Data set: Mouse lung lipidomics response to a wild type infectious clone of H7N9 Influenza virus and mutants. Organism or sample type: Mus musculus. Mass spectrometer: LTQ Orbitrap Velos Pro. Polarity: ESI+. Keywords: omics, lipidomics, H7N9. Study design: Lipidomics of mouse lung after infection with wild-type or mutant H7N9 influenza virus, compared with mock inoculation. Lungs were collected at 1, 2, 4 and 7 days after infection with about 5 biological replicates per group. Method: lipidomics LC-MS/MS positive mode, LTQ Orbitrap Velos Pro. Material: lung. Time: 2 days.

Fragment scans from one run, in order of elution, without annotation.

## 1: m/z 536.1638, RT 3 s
(147.0655) 5
(149.0447) 58
(167.0552) 12
(221.0837) 13
(223.0634) 9
(225.0425) 4
(239.0944) 6
(281.0509) 79
(297.0825) 1
(299.0615) 100
(326.9653) 7
(341.0177) 10
(344.9758) 24
(355.0694) 2
(359.0279) 15
(399.0026) 1
(415.0362) 47
(503.1054) 3

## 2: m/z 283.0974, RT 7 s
(95.0742) 4
(112.1133) 4
(155.0655) 6
(165.1876) 6
(172.9761) 4
(199.1276) 7
(223.1285) 7
(225.1642) 5
(229.1790) 7
(237.2244) 7
(238.1233) 7
(241.1056) 4
(241.9790) 9
(247.1392) 19
(254.1473) 6
(256.1460) 23
(265.1527) 100
(266.2941) 7

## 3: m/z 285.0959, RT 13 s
(124.9994) 1
(128.9536) 3
(160.9762) 2
(175.0098) 1
(175.0288) 1
(191.0237) 2
(193.0219) 14
(200.0693) 3
(201.0688) 2
(203.0175) 3
(214.0646) 1
(222.9683) 4
(241.0954) 39
(243.1726) 1
(244.1114) 1
(256.0986) 18
(257.9536) 3
(285.0955) 100

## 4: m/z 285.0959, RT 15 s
(201.0901) 7
(215.0597) 4
(225.2397) 7
(227.2421) 5
(228.2321) 4
(229.1508) 8
(239.1585) 11
(240.1315) 19
(241.0797) 85
(243.1739) 13
(244.1320) 14
(253.1730) 9
(254.0856) 6
(256.0572) 100
(256.8732) 10
(257.9700) 7
(267.1382) 48
(268.1062) 17

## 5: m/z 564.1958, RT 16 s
(452.2579) 79
(466.4759) 61
(476.7267) 65
(479.0822) 56
(491.1814) 92
(492.5247) 43
(493.1712) 46
(504.6873) 72
(507.2383) 61
(519.1668) 58
(520.0965) 89
(521.0313) 94
(523.4847) 48
(528.4727) 66
(535.4399) 40
(536.9678) 100
(546.0654) 89
(547.5013) 73

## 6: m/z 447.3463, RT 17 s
(99.0997) 19
(141.0884) 61
(149.0031) 8
(287.9977) 4
(289.1053) 100
(307.2665) 37
(343.1208) 5
(374.0927) 4
(376.1417) 11
(384.1940) 4
(387.1307) 5
(402.1495) 8
(403.0153) 10
(404.1462) 13
(429.3177) 19
(430.3844) 10
(431.0824) 61
(432.1264) 7

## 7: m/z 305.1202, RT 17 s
(128.9537) 17
(149.0131) 9
(166.0156) 12
(175.0277) 6
(184.0016) 6
(191.0233) 6
(191.0470) 18
(202.0130) 11
(219.0785) 24
(220.0873) 6
(233.0585) 6
(234.0370) 10
(234.0618) 23
(234.0894) 100
(261.1044) 9
(262.2097) 6
(281.9537) 59
(291.9492) 13

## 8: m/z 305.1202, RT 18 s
(137.0158) 17
(151.1723) 7
(164.8844) 8
(191.1087) 17
(193.1178) 13
(208.8817) 8
(219.0322) 100
(234.1273) 61
(242.1458) 7
(245.1391) 26
(259.3052) 22
(260.2379) 18
(261.1703) 36
(262.2411) 62
(264.1183) 9
(275.9443) 17
(287.1967) 50
(288.2519) 37

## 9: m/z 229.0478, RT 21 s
(100.0446) 1
(140.9435) 2
(155.1926) 4
(157.0159) 4
(160.0536) 1
(169.0152) 5
(171.0183) 3
(172.0342) 2
(183.0572) 2
(184.9116) 21
(186.0308) 5
(188.0003) 15
(193.1322) 1
(197.1717) 2
(212.0168) 100
(212.8586) 2

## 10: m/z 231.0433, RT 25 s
(159.0247) 5
(159.9809) 1
(161.9790) 2
(165.0504) 3
(167.0292) 3
(171.1166) 16
(171.9482) 3
(174.0724) 10
(174.9909) 1
(179.1095) 2
(187.0503) 31
(188.0769) 8
(190.0501) 46
(203.0600) 3
(204.1524) 3
(213.1389) 8
(214.0620) 100
(214.8234) 2

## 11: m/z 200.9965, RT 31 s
(100.9568) 5
(115.9804) 5
(118.9674) 11
(125.9722) 6
(133.9908) 5
(136.9541) 3
(139.9878) 5
(140.9956) 6
(142.0035) 32
(157.0270) 65
(159.0063) 21
(159.9700) 100
(160.0137) 17
(170.0096) 7
(173.9932) 8
(175.0375) 7
(177.9805) 29
(185.0330) 8

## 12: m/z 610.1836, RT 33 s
(147.0659) 3
(149.0447) 46
(167.0552) 8
(221.0840) 59
(225.0425) 7
(239.0944) 24
(266.9988) 18
(268.9784) 3
(281.0511) 32
(285.0094) 100
(299.0615) 43
(326.9651) 4
(344.9753) 15
(355.0693) 99
(359.0281) 4
(400.9838) 31
(415.0378) 7
(418.9950) 13

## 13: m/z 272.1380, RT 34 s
(98.9753) 25
(142.0010) 2
(158.0216) 4
(159.0065) 2
(184.0382) 7
(185.0452) 4
(186.0528) 7
(197.0457) 4
(203.0329) 6
(212.0687) 100
(228.0876) 23
(229.0469) 10
(229.0958) 65
(231.8840) 2
(231.9226) 3
(270.0043) 2
(270.0748) 3
(272.1379) 25

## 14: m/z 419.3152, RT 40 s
(85.0882) 14
(127.0836) 58
(148.9727) 18
(246.1350) 4
(261.2298) 3
(273.2502) 4
(275.0789) 100
(293.1761) 31
(359.3264) 6
(360.0388) 4
(374.1108) 5
(374.9333) 6
(376.3201) 4
(377.1553) 7
(377.8708) 6
(378.8391) 7
(401.3172) 11
(402.1763) 6

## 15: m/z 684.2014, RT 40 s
(149.0447) 37
(167.0549) 8
(221.0842) 39
(223.0627) 5
(225.0428) 36
(227.1635) 3
(239.0948) 22
(266.9980) 5
(281.0514) 16
(285.0094) 22
(299.0609) 15
(341.0176) 70
(355.0692) 62
(359.0282) 100
(400.9830) 11
(418.9931) 6
(429.0877) 42
(475.0085) 5

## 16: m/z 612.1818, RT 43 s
(149.0444) 25
(221.0840) 36
(223.0805) 11
(239.0950) 16
(281.0515) 16
(283.0469) 10
(285.0096) 29
(286.0099) 13
(287.0065) 22
(299.0602) 18
(300.0623) 9
(301.0582) 15
(355.0694) 65
(356.0702) 40
(357.0671) 100
(402.9794) 14
(417.0312) 17
(420.9948) 9

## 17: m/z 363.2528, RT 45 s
(103.0725) 4
(104.9920) 11
(122.0118) 4
(143.0450) 5
(149.0233) 44
(160.9832) 5
(163.0403) 4
(205.0479) 100
(209.0567) 6
(281.9143) 5
(307.0041) 6

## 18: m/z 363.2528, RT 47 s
(99.1139) 37
(149.0091) 18
(205.0154) 44
(247.0340) 100
(265.1137) 25
(277.0645) 3
(281.0539) 3
(287.3134) 2
(302.9531) 4
(304.0016) 3
(305.0650) 5
(318.1430) 3
(318.9893) 10
(321.9727) 5
(322.9853) 3
(344.1599) 3
(345.1400) 13
(346.0763) 14

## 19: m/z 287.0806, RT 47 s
(97.0049) 4
(98.9842) 1
(99.0804) 1
(111.0204) 2
(111.0893) 2
(124.9994) 1
(135.0201) 1
(160.9766) 1
(177.0672) 100
(205.0477) 28
(225.0140) 3
(227.0296) 7
(227.0796) 4
(244.9979) 1
(287.0811) 41

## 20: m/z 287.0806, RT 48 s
(154.9916) 3
(157.0423) 2
(177.0092) 100
(205.0037) 56
(205.8691) 5
(225.0911) 8
(226.2628) 2
(226.9940) 73
(227.7758) 3
(229.1252) 3
(242.1662) 5
(245.2031) 2
(246.1680) 4
(259.1984) 2
(262.9273) 3
(269.1780) 21
(270.1104) 21
(270.9609) 3

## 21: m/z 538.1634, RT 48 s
(149.0447) 100
(151.0415) 25
(167.0553) 21
(221.0842) 16
(223.0640) 11
(225.0580) 10
(281.0506) 71
(282.0511) 37
(283.0480) 75
(299.0616) 90
(300.0619) 40
(301.0586) 96
(343.0156) 15
(346.9731) 33
(359.0277) 8
(361.0253) 18
(416.0352) 15
(417.0345) 92

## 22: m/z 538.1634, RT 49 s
(280.9777) 10
(281.9404) 5
(282.9698) 13
(417.1089) 1
(478.0892) 1
(505.0413) 33
(520.4713) 9
(521.1680) 100

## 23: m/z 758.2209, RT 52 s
(149.0446) 68
(167.0543) 16
(221.0838) 47
(225.0423) 29
(239.0943) 17
(281.0510) 88
(285.0085) 12
(299.0609) 100
(341.0175) 51
(344.9771) 21
(355.0694) 52
(359.0281) 77
(360.7808) 6
(415.0359) 64
(429.0889) 12
(475.0032) 7
(567.4343) 5
(626.1289) 6

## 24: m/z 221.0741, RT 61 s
(109.0769) 8
(135.0336) 3
(139.1113) 3
(147.0533) 3
(152.0509) 6
(160.9955) 97
(161.9366) 21
(163.1343) 10
(164.1149) 5
(164.9840) 11
(175.8084) 100
(177.1149) 28
(179.9388) 76
(193.8259) 4
(203.0275) 48
(203.9526) 13
(206.2654) 11
(212.0328) 8

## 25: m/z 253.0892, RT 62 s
(95.0680) 6
(125.0027) 5
(141.1453) 6
(163.1606) 9
(169.1816) 5
(174.9360) 7
(177.1535) 8
(190.9888) 5
(192.8752) 15
(194.9267) 9
(197.0940) 8
(207.2063) 26
(209.0973) 24
(210.0208) 8
(211.0501) 12
(211.8848) 13
(217.1833) 29
(235.1779) 100

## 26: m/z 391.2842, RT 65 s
(113.1038) 38
(148.9486) 100
(166.9575) 22
(259.2059) 1
(261.1907) 19
(277.9931) 2
(279.1141) 100
(279.9697) 2
(333.0482) 1
(346.3348) 2
(373.2824) 2

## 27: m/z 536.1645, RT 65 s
(147.0654) 5
(149.0447) 60
(167.0552) 11
(221.0838) 12
(223.0632) 10
(225.0428) 4
(239.0946) 5
(281.0510) 82
(283.0287) 1
(299.0616) 100
(326.9655) 6
(341.0175) 12
(344.9758) 23
(355.0695) 2
(359.0281) 16
(415.0363) 48
(503.1063) 3

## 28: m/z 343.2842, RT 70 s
(101.0437) 11
(104.0955) 10
(119.0544) 43
(172.0694) 13
(209.2288) 11
(227.1951) 10
(231.0732) 100
(240.2528) 20
(243.1666) 28
(253.1925) 14
(294.8949) 9
(298.1813) 39
(299.0685) 28
(301.1447) 31
(301.9269) 30
(307.3114) 13
(325.2186) 39
(326.2506) 48

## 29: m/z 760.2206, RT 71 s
(221.0222) 8
(280.9675) 74
(281.9973) 37
(283.0090) 50
(295.3208) 7
(340.9996) 19
(355.1861) 52
(371.1351) 18
(415.0382) 10
(417.0876) 9
(429.1138) 16
(430.0511) 22
(431.1992) 31
(445.0579) 9
(503.0808) 43
(504.1285) 27
(505.0579) 100
(742.5807) 14

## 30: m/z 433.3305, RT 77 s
(98.9840) 100
(113.0278) 2
(133.9032) 2
(139.9839) 2
(144.1407) 2
(149.0231) 3
(208.9525) 25
(210.9496) 28
(212.7822) 2
(222.8642) 2
(238.0807) 2
(320.9176) 6
(322.9163) 4
(331.9611) 2
(368.4467) 2

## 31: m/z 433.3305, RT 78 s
(85.0903) 9
(99.0613) 6
(127.0783) 13
(141.0841) 21
(208.9172) 6
(210.9594) 8
(275.1394) 24
(289.2474) 23
(293.1332) 11
(307.1749) 9
(320.9410) 100
(322.2206) 9
(322.9693) 55
(370.3574) 7
(388.2646) 11
(391.7944) 18
(415.1009) 12
(416.1729) 16

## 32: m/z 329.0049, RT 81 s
(174.9334) 8
(176.9968) 3
(187.1358) 3
(227.0175) 2
(247.0340) 1
(250.9282) 49
(251.7329) 1
(252.9641) 100
(256.1700) 2
(269.1135) 7
(283.2148) 3
(284.1812) 3
(287.2021) 2
(288.0193) 1
(293.2641) 2
(310.2251) 2
(311.2922) 10
(312.1166) 3

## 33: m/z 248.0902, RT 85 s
(143.1077) 3
(149.1671) 2
(158.1255) 1
(178.2162) 2
(188.0351) 5
(203.0382) 16
(204.0349) 41
(205.0124) 100
(206.0825) 10
(218.1654) 1
(221.1662) 4
(230.1866) 3
(231.0836) 2

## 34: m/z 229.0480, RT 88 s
(101.9968) 7
(111.1391) 6
(115.0798) 12
(125.1356) 24
(153.0609) 9
(155.0945) 16
(157.0437) 46
(159.1782) 10
(170.8267) 16
(175.0727) 6
(176.0923) 12
(184.0518) 10
(187.9773) 32
(194.2358) 9
(201.2009) 7
(202.2164) 10
(211.0920) 100
(212.0852) 35

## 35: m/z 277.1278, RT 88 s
(98.9753) 100
(116.9858) 10
(132.9628) 7
(135.9272) 7
(157.0504) 8
(158.8506) 15
(188.8611) 12
(191.0474) 31
(192.0552) 17
(199.0272) 16
(204.0142) 11
(205.0284) 19
(206.0300) 40
(231.0425) 20
(233.0584) 59
(234.0903) 26
(234.9223) 12
(253.8613) 8

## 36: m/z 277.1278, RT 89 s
(109.0974) 6
(125.0829) 5
(163.0072) 8
(165.1108) 6
(181.1041) 8
(191.1343) 24
(203.1542) 100
(205.1796) 22
(206.0294) 54
(216.9530) 8
(231.0305) 14
(232.2466) 13
(233.0702) 21
(234.1066) 22
(236.1606) 10
(236.9615) 15
(259.2267) 42
(260.0864) 35

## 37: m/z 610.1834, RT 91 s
(149.0445) 16
(167.0548) 3
(221.0836) 30
(225.0430) 2
(239.0941) 11
(266.9988) 4
(268.9794) 1
(281.0508) 16
(285.0091) 28
(299.0612) 18
(326.9626) 1
(344.9760) 5
(355.0690) 100
(400.9833) 11
(415.0358) 9
(418.9945) 5
(425.3242) 2
(489.0482) 2

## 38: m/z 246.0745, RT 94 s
(158.0220) 7
(186.0531) 14
(201.0164) 9
(203.0320) 100
(246.0743) 62

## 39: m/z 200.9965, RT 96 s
(100.9567) 9
(115.9801) 7
(118.9672) 15
(125.9721) 7
(133.9907) 8
(136.9539) 6
(139.9877) 5
(140.9954) 6
(142.0034) 26
(157.0267) 47
(159.0060) 21
(159.9698) 100
(160.0135) 15
(170.0095) 6
(173.9931) 7
(175.0372) 5
(177.9802) 29
(185.0329) 7

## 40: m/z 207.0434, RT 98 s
(105.0537) 7
(123.0844) 7
(125.1107) 3
(135.1348) 6
(145.0627) 11
(147.0494) 16
(149.0924) 4
(150.9753) 28
(159.0034) 6
(161.1628) 5
(163.0844) 3
(165.0299) 41
(165.9727) 27
(177.1520) 5
(179.1056) 5
(189.1601) 100

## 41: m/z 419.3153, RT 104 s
(85.1091) 20
(111.1188) 3
(127.0649) 89
(148.8910) 22
(275.1353) 100
(275.7581) 4
(289.1919) 3
(293.1688) 67
(342.9233) 4
(356.3187) 4
(360.3932) 4
(372.7104) 3
(375.2969) 6
(378.1194) 6
(378.9422) 5
(383.8735) 7
(400.9070) 15
(401.9616) 7

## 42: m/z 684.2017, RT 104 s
(149.0447) 31
(167.0550) 5
(207.0303) 3
(221.0842) 33
(223.0631) 6
(225.0426) 32
(239.0950) 19
(281.0513) 15
(285.0097) 24
(299.0616) 13
(341.0179) 70
(342.9948) 3
(355.0697) 60
(359.0285) 100
(400.9847) 13
(418.9948) 6
(429.0883) 30
(475.0034) 6

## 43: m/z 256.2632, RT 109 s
(102.0715) 7
(123.9595) 5
(137.0691) 11
(149.0668) 7
(152.0490) 6
(171.1457) 10
(184.1055) 12
(184.9904) 9
(186.0966) 9
(197.0000) 5
(212.1856) 13
(213.9807) 31
(215.1919) 35
(215.8362) 67
(219.1848) 18
(220.1728) 20
(238.1794) 100
(239.1663) 68

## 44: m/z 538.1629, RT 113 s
(149.0448) 97
(150.0440) 13
(151.0416) 28
(167.0553) 22
(221.0847) 15
(281.0510) 76
(282.0516) 36
(283.0484) 93
(299.0617) 92
(300.0609) 35
(301.0589) 100
(343.0175) 16
(344.9760) 15
(345.9777) 15
(346.9740) 33
(361.0254) 28
(416.0373) 18
(417.0346) 96

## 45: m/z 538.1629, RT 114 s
(280.9485) 11
(281.9476) 5
(282.9638) 10
(475.4523) 1
(504.1559) 2
(505.1089) 34
(519.5594) 2
(521.1041) 100
(522.1190) 2

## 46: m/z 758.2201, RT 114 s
(149.0449) 74
(167.0548) 14
(221.0838) 43
(225.0423) 34
(239.0964) 17
(260.2772) 6
(281.0509) 87
(285.0081) 11
(298.2921) 6
(299.0618) 100
(326.9660) 7
(341.0171) 60
(344.9769) 28
(355.0691) 43
(359.0289) 74
(415.0362) 57
(429.0880) 11
(503.1063) 7

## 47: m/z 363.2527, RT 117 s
(99.0845) 36
(148.9781) 18
(151.0959) 2
(172.0715) 2
(194.0632) 1
(205.1148) 4
(247.0764) 100
(265.1259) 19
(275.8658) 1
(292.2499) 1
(303.1750) 3
(305.1613) 1
(320.3297) 2
(321.2536) 3
(321.9237) 8
(327.2628) 3
(345.2942) 6
(346.0748) 5

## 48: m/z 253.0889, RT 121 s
(59.0854) 7
(94.9998) 6
(113.0510) 5
(123.1356) 5
(125.1474) 5
(151.1114) 7
(153.1140) 5
(167.1357) 5
(177.1017) 7
(193.1444) 14
(195.0400) 10
(197.1483) 9
(207.2176) 18
(209.0964) 7
(210.9973) 9
(211.9536) 7
(217.2770) 21
(235.1648) 100

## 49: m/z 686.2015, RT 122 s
(220.9979) 4
(341.0961) 4
(342.0866) 3
(343.0966) 14
(355.1489) 15
(356.1959) 10
(357.1483) 12
(371.1715) 6
(429.0671) 39
(430.1592) 31
(431.1164) 100
(431.9743) 8
(447.1938) 6
(501.4742) 2
(588.2745) 2
(623.4685) 2
(638.7952) 3
(668.9147) 4

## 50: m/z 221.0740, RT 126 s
(111.0204) 2
(135.1013) 6
(137.1514) 6
(137.9765) 1
(147.0233) 3
(158.0974) 4
(161.1028) 79
(162.0501) 16
(163.1841) 16
(166.0976) 3
(176.0043) 32
(178.1922) 10
(179.1086) 100
(180.0080) 13
(193.1223) 7
(201.9607) 10
(203.1894) 35
(203.9295) 10

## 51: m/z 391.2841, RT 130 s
(71.0954) 13
(113.0915) 40
(148.9811) 100
(166.9754) 17
(259.9708) 2
(261.0551) 19
(277.2467) 1
(278.0952) 2
(279.1274) 79
(303.3711) 1
(328.2216) 1
(345.4017) 1
(373.2906) 3

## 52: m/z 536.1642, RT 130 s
(147.0654) 6
(149.0447) 61
(167.0551) 11
(221.0840) 13
(223.0632) 11
(225.0427) 5
(239.0947) 5
(281.0509) 87
(283.0334) 1
(299.0615) 100
(326.9651) 6
(341.0172) 11
(344.9757) 23
(355.0701) 3
(359.0282) 17
(415.0363) 48
(503.1090) 2

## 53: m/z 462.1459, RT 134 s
(123.0071) 2
(148.9427) 1
(195.1209) 1
(290.0610) 1
(332.2411) 1
(381.1024) 3
(388.2573) 1
(399.1934) 11
(402.3112) 2
(417.1793) 12
(417.8406) 1
(420.7894) 2
(444.2909) 9
(445.1053) 100
(445.8909) 1

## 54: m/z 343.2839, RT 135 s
(118.9956) 24
(199.0682) 18
(203.1951) 7
(231.1427) 100
(240.0695) 56
(243.0545) 45
(245.1300) 7
(269.2486) 11
(287.1201) 27
(298.1858) 62
(299.0962) 17
(308.3531) 7
(313.0003) 11
(315.2454) 8
(316.0201) 6
(325.1435) 48
(326.0324) 31
(331.8596) 6

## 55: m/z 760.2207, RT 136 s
(221.0866) 8
(280.9679) 81
(282.0107) 43
(283.0748) 48
(340.9806) 9
(343.0384) 19
(355.1063) 12
(371.0793) 15
(417.1032) 7
(429.0904) 36
(430.0612) 16
(431.0073) 66
(445.0190) 7
(503.1743) 51
(504.1388) 38
(505.0982) 100
(575.6135) 13
(742.5442) 24

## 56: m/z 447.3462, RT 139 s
(83.1084) 1
(99.0665) 15
(128.1395) 1
(141.0172) 55
(148.9936) 4
(286.9042) 1
(289.0833) 100
(307.1871) 30
(342.0874) 2
(343.0906) 4
(355.1653) 1
(384.3398) 4
(402.2109) 6
(412.3152) 1
(429.4982) 5
(430.3009) 4
(431.1357) 42
(432.1432) 2

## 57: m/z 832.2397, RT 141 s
(104.9508) 6
(109.9296) 6
(149.0449) 33
(221.0845) 39
(225.0417) 14
(239.0940) 16
(268.2823) 7
(281.0506) 35
(285.0095) 26
(295.1559) 7
(299.0605) 28
(341.0167) 12
(343.0347) 6
(355.0693) 100
(359.0274) 19
(370.3556) 7
(400.9822) 10
(415.0343) 18

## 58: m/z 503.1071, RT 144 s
(119.0230) 7
(194.0944) 8
(281.0551) 100
(293.2824) 11
(329.1417) 6
(341.0528) 11
(372.2701) 6
(393.3842) 8
(404.3586) 6
(415.0602) 20
(427.2804) 13
(440.8681) 6
(458.0053) 38
(458.8395) 14
(460.0333) 7
(467.8776) 8
(485.7469) 19
(486.3806) 10

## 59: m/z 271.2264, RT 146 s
(136.9326) 12
(142.9966) 5
(155.0146) 4
(157.0399) 4
(159.0824) 7
(169.1791) 13
(187.2091) 5
(197.0455) 9
(200.1412) 5
(203.0390) 5
(211.0911) 15
(217.1833) 6
(225.1134) 16
(229.0959) 16
(235.2342) 8
(236.1774) 7
(253.1726) 100
(254.2213) 45

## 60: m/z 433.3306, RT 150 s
(98.9841) 100
(118.8652) 2
(149.0229) 5
(208.9527) 17
(210.9496) 26
(212.9469) 6
(290.0049) 2
(320.9181) 3
(322.9138) 3
(326.9534) 2
(347.9651) 2
(396.1311) 2
(407.6509) 2
(413.4813) 2
